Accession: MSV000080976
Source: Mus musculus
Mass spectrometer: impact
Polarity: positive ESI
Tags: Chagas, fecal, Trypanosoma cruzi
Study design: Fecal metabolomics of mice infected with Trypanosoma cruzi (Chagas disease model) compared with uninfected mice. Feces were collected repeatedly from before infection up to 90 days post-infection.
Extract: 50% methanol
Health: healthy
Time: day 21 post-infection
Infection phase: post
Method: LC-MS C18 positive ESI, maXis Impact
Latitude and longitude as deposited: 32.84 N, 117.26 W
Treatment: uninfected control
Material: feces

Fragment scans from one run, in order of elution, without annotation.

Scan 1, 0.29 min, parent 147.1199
100.117:0.05
85.089:0.05
84.087:1.00
84.050:0.30

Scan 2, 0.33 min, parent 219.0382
190.993:0.64
164.996:0.26
162.999:1.00
161.033:0.32
153.015:0.23
147.018:0.88
144.988:0.28
143.025:0.22
137.033:0.24
131.024:0.32
129.008:0.78
119.024:0.68
101.014:0.57
84.966:0.30

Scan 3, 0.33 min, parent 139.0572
137.051:0.07
122.042:0.06
121.044:0.66
119.041:0.07
119.025:0.05
105.007:0.07
97.045:0.05
96.076:0.06
95.066:0.26
93.050:1.00
87.000:0.05
81.052:0.06
68.054:0.04
66.042:0.07

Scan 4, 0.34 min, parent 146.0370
130.092:0.06
125.015:0.03
105.009:0.07
101.016:0.03
100.118:0.10
98.981:0.05
86.999:0.06
85.094:0.05
84.966:0.10
84.087:1.00
84.050:0.27

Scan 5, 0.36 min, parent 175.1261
159.080:0.07
149.035:0.09
131.023:0.18
130.100:0.13
123.019:0.11
116.074:0.10
114.062:0.08
113.077:0.16
105.008:0.16
98.066:0.08
87.000:0.07
84.966:0.41
71.076:0.08
70.072:1.00

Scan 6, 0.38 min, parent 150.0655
146.035:0.33
135.035:0.40
128.025:0.52
123.018:0.49
110.040:0.25
110.015:0.24
105.008:1.00
100.031:0.18
96.993:0.16
86.998:0.92
84.051:0.45
82.020:0.18
68.988:0.30
61.018:0.15

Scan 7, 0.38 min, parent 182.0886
149.033:0.06
147.049:0.09
136.080:0.70
131.023:0.04
123.049:0.46
119.054:0.63
118.070:0.06
109.070:0.06
107.054:0.19
105.050:0.13
95.054:0.42
92.064:0.05
91.060:1.00
77.046:0.04

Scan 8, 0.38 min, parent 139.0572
139.054:0.10
137.049:0.25
122.048:0.05
121.045:0.65
119.038:0.07
110.039:0.09
105.008:0.06
98.981:0.05
97.046:0.06
95.066:0.17
94.058:0.11
93.050:1.00
87.000:0.04
81.051:0.07

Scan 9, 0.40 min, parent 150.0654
146.036:0.24
135.035:1.00
133.037:0.24
128.052:0.21
128.025:0.49
123.020:0.31
110.040:0.57
110.013:0.20
105.009:0.91
86.998:0.60
84.050:0.76
82.019:0.23
74.030:0.28
61.018:0.41

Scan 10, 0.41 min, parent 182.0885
149.035:0.05
147.049:0.07
137.083:0.04
136.080:0.78
123.049:0.46
119.054:0.73
118.070:0.10
109.071:0.04
107.055:0.19
105.050:0.13
95.055:0.43
92.064:0.04
91.060:1.00
77.045:0.06

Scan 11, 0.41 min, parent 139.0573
139.056:0.13
137.051:0.33
122.046:0.04
121.045:0.75
120.037:0.04
119.040:0.23
110.039:0.16
108.058:0.03
97.047:0.05
95.065:0.18
94.051:0.10
93.050:1.00
81.053:0.08
66.040:0.08

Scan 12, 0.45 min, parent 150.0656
135.035:1.00
134.052:0.11
133.037:0.13
128.050:0.20
128.023:0.10
123.019:0.10
110.040:0.97
105.008:0.19
102.061:0.10
87.031:0.09
86.998:0.22
84.050:0.36
74.032:0.09
61.018:0.35

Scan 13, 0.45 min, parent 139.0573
139.055:0.16
137.050:0.20
122.048:0.05
121.045:0.61
119.040:0.10
110.040:0.15
95.065:0.09
94.055:0.06
93.050:1.00
66.041:0.05

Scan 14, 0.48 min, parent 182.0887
147.048:0.07
137.084:0.04
136.081:0.66
123.049:0.45
120.057:0.04
119.054:0.64
118.070:0.08
109.070:0.04
107.055:0.16
105.049:0.12
95.055:0.47
92.063:0.06
91.060:1.00
77.045:0.04

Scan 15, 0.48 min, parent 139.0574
139.056:0.14
137.051:0.33
121.045:0.50
120.044:0.04
119.040:0.19
111.041:0.04
110.040:0.16
97.046:0.03
95.066:0.08
94.052:0.05
93.050:1.00
92.031:0.04
66.040:0.05

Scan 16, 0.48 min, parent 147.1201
130.092:0.05
128.055:0.06
119.055:0.09
100.118:0.14
91.061:0.10
86.102:0.06
85.093:0.07
85.052:0.05
84.086:1.00
84.051:0.52

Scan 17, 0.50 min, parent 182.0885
147.049:0.07
137.083:0.04
136.081:0.57
123.049:0.41
120.058:0.03
119.054:0.57
118.069:0.06
109.071:0.05
107.054:0.17
105.050:0.11
95.054:0.39
92.063:0.04
91.060:1.00
77.044:0.04

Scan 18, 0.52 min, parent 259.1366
259.133:0.10
254.057:0.14
213.128:0.39
195.117:0.58
170.087:0.21
142.053:0.24
132.107:0.37
130.091:0.10
125.006:0.11
114.059:0.14
86.102:0.60
85.090:0.10
84.965:0.11
84.087:1.00

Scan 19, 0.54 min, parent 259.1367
213.128:0.44
195.118:0.46
170.086:0.19
168.108:0.21
142.057:0.09
132.107:0.42
128.074:0.12
126.070:0.08
125.005:0.09
114.060:0.08
86.103:0.54
85.090:0.11
84.087:1.00
84.051:0.14

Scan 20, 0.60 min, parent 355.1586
204.089:0.11
186.081:0.18
173.044:0.05
168.069:0.07
163.063:0.07
162.060:0.60
144.071:0.15
139.062:0.07
138.061:0.25
134.050:0.06
132.107:1.00
126.059:0.08
110.078:0.08
86.102:0.80

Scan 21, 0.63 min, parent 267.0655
221.169:0.09
210.045:0.04
198.021:0.04
177.012:0.05
153.064:0.05
153.045:0.04
152.061:0.32
137.113:0.15
137.051:1.00
136.067:0.25
116.990:0.05
110.076:0.13
98.982:0.07
86.102:0.05

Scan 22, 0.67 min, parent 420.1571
417.271:0.11
339.163:0.10
272.116:0.10
259.102:0.10
258.099:1.00
182.088:0.10
159.032:0.11
137.048:0.18
136.082:0.11
132.105:0.13
130.090:0.13
126.058:0.10
86.102:0.20
84.087:0.15

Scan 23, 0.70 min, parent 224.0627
164.039:0.07
163.062:0.08
162.060:1.00
144.050:0.13
134.065:0.19
116.055:0.11

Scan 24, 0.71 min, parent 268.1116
221.169:0.07
198.017:0.04
162.058:0.03
153.048:0.04
152.061:0.55
150.059:0.05
138.053:0.07
137.110:0.05
137.051:1.00
136.066:0.55
135.035:0.06
123.049:0.03
110.076:0.15
110.040:0.05

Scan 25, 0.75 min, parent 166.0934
121.089:0.06
120.086:1.00
107.055:0.03
105.049:0.12
104.062:0.04
103.059:0.76
95.054:0.05
93.075:0.07
91.060:0.07
79.061:0.05
77.045:0.04

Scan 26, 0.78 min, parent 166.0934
121.089:0.06
120.086:1.00
105.050:0.12
104.063:0.05
103.060:0.79
95.054:0.05
93.075:0.07
91.060:0.08
79.060:0.05
77.045:0.04

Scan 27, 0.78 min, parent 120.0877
120.086:0.24
118.071:0.10
106.054:0.05
105.050:0.68
104.063:0.13
103.059:1.00
102.053:0.07
95.055:0.41
91.060:0.56
80.056:0.05
77.044:0.36

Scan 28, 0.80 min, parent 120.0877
120.086:0.13
118.070:0.10
106.054:0.07
105.050:0.84
104.063:0.10
103.059:1.00
102.053:0.06
95.055:0.45
93.075:0.08
92.065:0.03
91.060:0.49
78.049:0.04
77.045:0.36

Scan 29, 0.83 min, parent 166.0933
121.089:0.05
120.086:1.00
105.050:0.12
104.063:0.05
103.060:0.76
95.055:0.05
93.075:0.07
91.060:0.08
79.060:0.04
77.045:0.04

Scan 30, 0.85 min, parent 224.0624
164.039:0.10
163.063:0.08
162.060:1.00
144.050:0.15
134.065:0.22
116.055:0.18
107.054:0.03
106.070:0.04

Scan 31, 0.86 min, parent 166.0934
121.089:0.06
120.086:1.00
105.050:0.11
104.062:0.05
103.059:0.75
95.055:0.05
93.075:0.07
91.060:0.08
79.060:0.05
77.044:0.04

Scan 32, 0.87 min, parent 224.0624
164.038:0.08
163.063:0.07
162.060:1.00
144.049:0.18
134.065:0.18
116.055:0.11

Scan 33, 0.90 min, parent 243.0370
238.007:0.07
236.026:0.10
226.043:0.16
208.033:0.21
190.022:0.16
185.044:0.08
172.010:0.10
163.064:0.07
162.060:1.00
144.049:0.12
134.065:0.28
127.055:0.07
120.086:0.15
116.055:0.08

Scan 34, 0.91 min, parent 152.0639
152.060:0.37
136.038:0.05
135.035:1.00
134.946:0.04
134.053:0.07
128.051:0.13
116.053:0.04
110.040:0.42
109.030:0.04
108.048:0.04
107.039:0.06
104.057:0.05
93.014:0.03
80.031:0.09

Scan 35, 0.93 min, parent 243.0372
238.001:0.10
236.026:0.11
226.040:0.22
218.018:0.06
208.033:0.30
199.042:0.06
190.020:0.12
172.012:0.08
163.062:0.09
162.060:1.00
144.052:0.06
134.065:0.23
120.086:0.11
116.054:0.08

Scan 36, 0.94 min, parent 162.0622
162.060:0.61
144.050:0.42
134.065:0.76
133.056:0.31
120.086:0.56
117.060:0.30
116.054:1.00
109.028:0.16
107.054:0.24
106.070:0.21
105.050:0.30
103.059:0.40
89.044:0.50
79.060:0.23

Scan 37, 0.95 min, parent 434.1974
434.192:0.66
416.181:0.11
392.179:0.09
323.159:0.12
257.200:0.08
240.175:0.06
201.073:0.30
183.116:0.06
169.102:0.25
166.090:0.07
162.059:0.07
137.051:1.00
127.090:0.08
120.085:0.09

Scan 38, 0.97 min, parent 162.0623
162.059:0.42
144.051:0.42
134.064:0.50
133.056:0.18
120.085:0.65
117.063:0.19
116.054:1.00
107.055:0.33
106.070:0.27
105.051:0.29
104.055:0.18
103.060:0.70
89.045:0.60
79.060:0.20

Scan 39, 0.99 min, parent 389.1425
167.094:0.07
166.091:0.66
162.060:0.10
149.064:0.06
131.054:0.06
121.089:0.11
120.086:1.00
103.059:0.04

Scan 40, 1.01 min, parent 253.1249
238.006:0.05
236.952:0.06
234.956:0.47
216.942:0.09
198.934:0.07
162.061:0.09
161.078:0.09
137.051:1.00
136.067:0.16
129.109:0.06
120.086:0.15
110.078:0.06
86.104:0.06
84.086:0.10

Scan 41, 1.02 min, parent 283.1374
188.075:0.15
182.085:0.07
177.061:0.07
165.059:0.10
153.046:0.08
152.062:1.00
150.085:0.05
146.065:0.18
136.081:0.20
135.036:0.12
123.098:0.08
123.049:0.06
120.086:0.24
119.054:0.04

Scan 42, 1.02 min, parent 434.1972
434.191:1.00
416.183:0.11
392.179:0.17
374.173:0.10
323.160:0.16
306.134:0.10
289.173:0.09
246.037:0.11
201.074:0.35
169.100:0.35
137.052:0.17
127.091:0.19
120.087:0.11
110.076:0.09

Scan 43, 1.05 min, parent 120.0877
120.085:0.15
118.069:0.08
106.054:0.05
105.050:0.78
104.063:0.14
103.060:1.00
102.052:0.09
95.055:0.30
93.075:0.05
92.064:0.04
91.060:0.51
77.045:0.30

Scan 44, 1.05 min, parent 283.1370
188.076:0.35
177.060:0.15
165.058:0.31
159.097:0.11
153.047:0.11
152.061:1.00
150.084:0.17
146.065:0.31
136.081:0.36
135.035:0.13
123.050:0.15
120.086:0.59
103.060:0.10
74.066:0.10

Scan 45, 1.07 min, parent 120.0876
120.085:0.15
118.070:0.07
106.054:0.04
105.050:0.72
104.063:0.11
103.059:1.00
102.051:0.09
95.055:0.27
93.074:0.03
93.063:0.04
92.063:0.04
91.060:0.42
77.045:0.34

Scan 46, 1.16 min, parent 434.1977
434.191:1.00
416.182:0.14
392.180:0.22
374.172:0.11
323.158:0.13
306.134:0.11
272.148:0.10
240.177:0.09
235.061:0.10
201.074:0.29
183.116:0.09
169.101:0.52
159.065:0.09
127.092:0.12

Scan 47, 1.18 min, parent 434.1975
434.192:1.00
416.181:0.12
392.181:0.23
323.159:0.16
306.132:0.08
289.174:0.11
272.146:0.12
257.200:0.12
235.061:0.08
201.073:0.35
169.101:0.47
159.063:0.08
127.093:0.19
112.118:0.08

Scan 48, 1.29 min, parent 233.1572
216.945:0.61
204.950:0.13
203.944:0.12
198.937:0.49
186.943:0.18
169.139:0.12
158.933:0.17
146.064:0.16
132.106:0.39
132.016:0.15
126.095:0.11
86.103:0.82
84.050:0.12
74.066:1.00

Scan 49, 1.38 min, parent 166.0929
146.065:0.06
142.990:0.22
133.984:0.12
128.055:0.13
121.088:0.13
120.085:1.00
117.063:0.18
116.053:0.09
105.050:0.09
104.062:0.08
103.060:0.68
102.977:0.19
95.056:0.07
84.966:0.76

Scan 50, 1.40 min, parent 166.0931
145.056:0.07
142.989:0.18
133.985:0.09
128.053:0.11
120.086:1.00
118.070:0.08
117.062:0.09
105.050:0.09
103.060:0.61
102.977:0.12
95.055:0.09
93.075:0.09
84.965:0.75
77.046:0.08

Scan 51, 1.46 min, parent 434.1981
434.192:1.00
417.166:0.08
416.182:0.13
392.179:0.22
374.169:0.08
323.159:0.21
306.134:0.09
289.175:0.09
272.146:0.10
257.201:0.08
201.073:0.36
169.102:0.56
159.063:0.10
127.091:0.21

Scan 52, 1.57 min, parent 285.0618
263.909:0.05
222.011:0.06
203.084:0.05
189.079:0.06
188.074:1.00
170.064:0.14
159.096:0.23
147.068:0.07
146.064:0.91
144.086:0.24
143.080:0.05
132.086:0.08
130.070:0.10
118.069:0.14

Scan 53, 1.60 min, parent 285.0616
222.012:0.09
204.002:0.07
189.078:0.13
188.075:0.79
170.063:0.08
159.096:0.23
147.067:0.09
146.064:1.00
144.085:0.33
143.075:0.07
142.070:0.07
132.085:0.16
130.069:0.10
118.069:0.19

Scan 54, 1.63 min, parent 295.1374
223.015:0.11
222.011:0.13
206.122:0.15
205.007:0.08
166.080:0.13
149.027:0.06
148.070:0.05
147.117:0.04
130.071:0.05
121.088:0.05
120.086:1.00
103.059:0.06
84.968:0.06
84.086:0.11

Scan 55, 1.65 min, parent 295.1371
223.018:0.08
222.008:0.06
206.121:0.10
166.078:0.06
152.061:0.05
147.118:0.11
146.065:0.04
136.083:0.04
130.070:0.07
121.090:0.12
120.086:1.00
103.057:0.07
84.086:0.10
84.051:0.05

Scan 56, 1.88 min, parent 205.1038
188.074:0.14
184.974:0.11
174.988:0.22
170.064:0.11
159.095:0.12
146.064:1.00
144.086:0.43
143.076:0.35
142.069:0.25
132.085:0.23
130.071:0.14
118.070:0.64
117.062:0.13
91.061:0.10

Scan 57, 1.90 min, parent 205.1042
188.076:0.19
174.989:0.08
170.063:0.14
159.097:0.17
147.068:0.07
146.065:0.94
144.084:0.47
143.078:0.48
142.069:0.21
132.086:0.30
130.070:0.18
118.070:1.00
117.063:0.13
115.059:0.19

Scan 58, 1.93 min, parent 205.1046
188.074:0.17
170.065:0.18
159.096:0.15
147.067:0.07
146.065:1.00
144.085:0.46
143.078:0.46
142.070:0.21
132.086:0.28
130.070:0.23
118.070:0.89
117.062:0.12
115.060:0.17
91.059:0.06

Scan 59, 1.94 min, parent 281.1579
263.908:0.06
182.086:0.08
172.094:0.05
168.925:0.05
150.084:0.30
137.083:0.06
136.080:1.00
123.079:0.05
121.069:0.05
119.054:0.21
116.075:0.21
107.056:0.08
91.060:0.19
72.086:0.13

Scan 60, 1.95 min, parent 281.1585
263.909:0.05
165.059:0.10
150.083:0.20
147.119:0.08
137.084:0.05
137.053:0.07
136.080:1.00
119.053:0.23
118.071:0.05
116.076:0.17
110.075:0.06
91.059:0.17
84.086:0.08
70.073:0.10

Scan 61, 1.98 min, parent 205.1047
188.075:0.16
170.065:0.20
159.097:0.16
146.065:1.00
144.086:0.42
143.078:0.45
142.070:0.22
132.086:0.31
130.070:0.19
119.072:0.07
118.070:0.93
117.063:0.15
115.059:0.19
91.060:0.07

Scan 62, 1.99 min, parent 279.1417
248.944:0.06
236.950:0.06
235.150:0.07
213.928:0.07
203.939:0.06
136.080:1.00
134.946:0.06
134.065:0.06
119.054:0.22
116.075:0.29
107.054:0.07
91.059:0.06
84.964:0.06
72.086:0.10

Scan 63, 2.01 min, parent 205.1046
188.075:0.16
170.065:0.19
159.097:0.17
155.064:0.08
146.065:0.98
144.085:0.50
143.078:0.50
142.070:0.25
132.086:0.33
130.070:0.18
118.070:1.00
117.065:0.11
115.059:0.21
91.059:0.08

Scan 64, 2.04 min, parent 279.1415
236.956:0.09
235.951:0.11
234.949:0.05
186.939:0.08
168.928:0.06
137.083:0.09
136.080:1.00
119.052:0.19
118.092:0.05
116.075:0.25
100.081:0.06
91.059:0.15
84.088:0.06
70.069:0.09

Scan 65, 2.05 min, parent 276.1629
252.966:0.25
236.949:0.11
235.955:0.08
234.955:1.00
216.945:0.27
213.925:0.07
198.934:0.12
136.080:0.38
119.052:0.11
118.091:0.10
107.054:0.11
91.060:0.08
86.104:0.12
84.050:0.07

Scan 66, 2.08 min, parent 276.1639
252.964:0.33
236.955:0.08
235.956:0.11
234.955:1.00
216.943:0.14
198.934:0.08
169.936:0.07
149.066:0.10
136.080:0.28
119.055:0.15
118.092:0.08
116.076:0.08
107.055:0.10
100.081:0.13

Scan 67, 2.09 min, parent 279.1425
263.908:0.05
235.953:0.13
203.942:0.05
170.969:0.08
169.937:0.07
146.067:0.05
136.080:1.00
123.085:0.08
119.055:0.18
118.092:0.11
116.076:0.35
100.081:0.16
91.058:0.13
70.071:0.11

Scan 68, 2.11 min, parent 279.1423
236.954:0.08
235.954:0.09
213.930:0.05
203.945:0.05
186.939:0.06
183.917:0.07
136.081:1.00
123.086:0.06
119.053:0.17
118.092:0.15
116.076:0.34
107.056:0.09
100.082:0.14
91.060:0.06

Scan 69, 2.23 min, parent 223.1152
186.094:0.16
185.088:0.16
184.973:0.07
174.989:0.12
166.089:0.09
156.979:0.10
130.068:0.07
121.089:0.16
120.086:1.00
110.077:0.06
108.073:0.10
103.060:0.17
93.076:0.05
86.100:0.05

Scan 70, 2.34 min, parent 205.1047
188.075:0.17
170.064:0.19
159.096:0.17
147.068:0.06
146.065:0.99
144.085:0.46
143.078:0.49
142.070:0.24
132.086:0.31
130.070:0.19
118.070:1.00
117.063:0.14
115.059:0.19
91.060:0.07

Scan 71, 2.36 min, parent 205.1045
188.075:0.16
170.065:0.19
159.096:0.18
147.068:0.06
146.065:1.00
144.085:0.46
143.077:0.47
142.070:0.23
132.086:0.29
130.070:0.17
118.070:0.97
117.064:0.13
115.059:0.19
91.060:0.07

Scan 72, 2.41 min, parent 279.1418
236.951:0.04
235.952:0.05
137.082:0.04
136.081:1.00
123.085:0.10
120.086:0.11
119.053:0.19
118.091:0.18
118.071:0.05
116.075:0.35
110.076:0.04
100.081:0.21
91.060:0.19
70.072:0.10

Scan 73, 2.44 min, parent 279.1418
236.954:0.03
137.084:0.05
136.081:1.00
123.084:0.17
120.084:0.06
119.054:0.19
118.092:0.14
118.071:0.05
116.076:0.30
114.061:0.04
110.076:0.05
100.080:0.13
91.060:0.19
70.071:0.09

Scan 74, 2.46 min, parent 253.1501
236.951:0.10
235.956:0.15
234.955:1.00
216.945:0.14
198.936:0.17
175.125:0.10
148.117:0.10
136.081:0.12
130.091:0.19
121.088:0.11
120.086:0.60
103.058:0.12
84.087:0.15
70.072:0.12

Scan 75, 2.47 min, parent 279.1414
137.083:0.05
136.080:1.00
123.084:0.07
120.085:0.06
119.054:0.20
118.091:0.05
118.071:0.04
116.076:0.21
110.075:0.04
100.081:0.09
91.059:0.16
70.071:0.08

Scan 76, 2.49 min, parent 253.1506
244.170:0.14
234.956:1.00
216.943:0.18
175.123:0.10
172.082:0.10
148.118:0.09
137.065:0.13
130.091:0.09
129.107:0.08
120.086:0.80
110.077:0.08
103.060:0.19
84.086:0.26
70.071:0.17

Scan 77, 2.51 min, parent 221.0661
221.062:0.25
187.096:0.09
186.094:1.00
185.086:0.81
174.986:0.04
170.075:0.05
169.067:0.06
159.083:0.06
158.075:0.05
109.077:0.05
108.073:0.79
107.065:0.36
84.964:0.05
81.064:0.04

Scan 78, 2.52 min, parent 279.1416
137.084:0.08
136.081:1.00
120.086:0.04
119.054:0.22
116.076:0.28
91.060:0.20
70.072:0.06

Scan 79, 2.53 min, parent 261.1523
244.125:0.14
234.958:0.13
198.118:0.39
170.122:0.16
146.065:0.17
143.123:0.09
142.054:0.21
136.081:0.10
132.106:0.32
130.055:0.32
120.087:0.15
86.102:0.90
84.086:0.16
84.050:1.00

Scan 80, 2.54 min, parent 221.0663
221.063:0.27
187.096:0.07
186.095:1.00
185.087:0.82
170.075:0.09
169.069:0.05
168.060:0.04
160.090:0.05
159.083:0.07
133.071:0.04
110.076:0.04
108.073:0.93
107.066:0.29
86.105:0.04

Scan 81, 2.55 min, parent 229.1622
175.123:0.08
174.987:0.05
158.096:0.07
136.082:0.07
130.090:0.08
130.070:0.05
117.078:0.06
116.076:1.00
110.076:0.08
86.102:0.86
84.087:0.15
72.087:0.11
70.072:0.35
69.077:0.05

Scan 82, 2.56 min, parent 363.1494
305.099:0.14
304.096:1.00
279.121:0.04
278.115:0.39
261.112:0.04
260.107:0.32
232.109:0.04
150.059:0.06
141.071:0.04
130.090:0.03
111.060:0.07
110.076:0.04
86.102:0.05
86.041:0.11

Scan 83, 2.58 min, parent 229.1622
175.124:0.10
170.064:0.03
158.097:0.08
156.079:0.03
130.101:0.08
117.080:0.05
116.076:1.00
110.077:0.07
87.104:0.03
86.102:0.69
84.085:0.06
72.086:0.09
70.072:0.34
69.075:0.06

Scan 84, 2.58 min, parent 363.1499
305.098:0.16
304.097:1.00
279.120:0.04
278.117:0.43
261.109:0.04
260.107:0.36
232.111:0.04
205.101:0.03
176.076:0.05
150.060:0.05
113.076:0.04
86.040:0.12

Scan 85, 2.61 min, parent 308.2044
308.200:1.00
266.190:0.32
264.211:0.49
262.194:0.12
257.036:0.08
221.170:0.25
220.185:0.08
205.173:0.06
137.112:0.56
136.081:0.09
130.092:0.06
120.085:0.09
110.076:0.13
86.101:0.06

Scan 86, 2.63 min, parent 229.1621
158.091:0.04
149.065:0.06
117.081:0.03
116.076:1.00
86.102:0.62
84.087:0.03
72.086:0.04
70.072:0.34
69.077:0.04

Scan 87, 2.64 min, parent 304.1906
146.085:0.35
145.101:0.60
143.077:0.20
137.113:0.24
136.080:0.36
132.106:0.40
125.064:0.50
110.075:0.36
102.097:0.67
100.081:1.00
86.102:0.47
85.035:0.39
84.086:0.23
84.050:0.21

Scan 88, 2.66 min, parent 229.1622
130.092:0.05
116.076:1.00
87.105:0.03
86.102:0.51
84.088:0.07
72.087:0.19
70.071:0.25
69.074:0.05

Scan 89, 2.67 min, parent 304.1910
146.087:0.44
145.102:0.75
143.076:0.34
137.112:0.21
136.081:0.25
132.107:0.34
125.064:0.50
115.082:0.17
110.077:0.28
100.081:1.00
86.102:0.32
85.034:0.27
84.086:0.20
74.066:0.23

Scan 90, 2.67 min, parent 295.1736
206.118:0.13
165.059:0.27
147.117:0.32
147.048:0.15
137.064:0.27
136.080:0.62
130.091:0.28
129.108:0.22
123.050:0.17
120.085:0.25
91.060:0.15
86.102:1.00
84.087:0.39
70.071:0.24

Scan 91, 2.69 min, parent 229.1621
149.065:0.04
117.079:0.04
116.076:1.00
86.103:0.61
84.087:0.06
72.087:0.29
71.076:0.03
70.072:0.33
69.076:0.03
